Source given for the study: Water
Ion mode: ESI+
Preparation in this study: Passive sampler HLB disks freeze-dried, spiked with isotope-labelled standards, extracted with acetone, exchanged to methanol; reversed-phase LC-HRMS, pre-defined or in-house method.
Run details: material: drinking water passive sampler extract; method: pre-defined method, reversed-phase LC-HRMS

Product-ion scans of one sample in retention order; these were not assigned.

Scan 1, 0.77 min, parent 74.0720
(56.050 382) (57.046 999) (74.072 381)

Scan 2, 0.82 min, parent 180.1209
(73.085 29) (80.050 679) (81.057 41) (101.079 174)
(180.121 999)

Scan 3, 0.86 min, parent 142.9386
(55.055 181) (58.066 999) (98.060 52)

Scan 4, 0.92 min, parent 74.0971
(56.050 709) (57.046 74) (74.097 999)

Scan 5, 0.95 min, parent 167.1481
(56.966 128) (84.960 999) (102.971 180) (105.034 185)
(110.091 82) (120.981 54) (121.083 83) (134.090 113)
(136.106 196) (167.148 319)

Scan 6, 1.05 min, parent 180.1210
(80.050 999) (81.053 900) (101.079 341) (102.083 196)

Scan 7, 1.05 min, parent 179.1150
(73.085 46) (80.050 999) (81.057 89) (101.079 260)

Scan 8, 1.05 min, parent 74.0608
(56.050 128) (58.030 9) (74.061 999)

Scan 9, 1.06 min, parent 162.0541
(57.071 49) (68.025 76) (70.041 99) (84.960 81)
(112.062 106) (127.085 88) (147.031 999) (162.054 927)

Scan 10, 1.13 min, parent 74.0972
(56.050 521) (57.071 38) (74.097 999)

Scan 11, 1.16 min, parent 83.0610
(51.079 11) (55.055 55) (56.050 246) (83.061 999)

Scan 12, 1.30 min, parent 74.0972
(56.050 360) (57.071 37) (74.097 999)
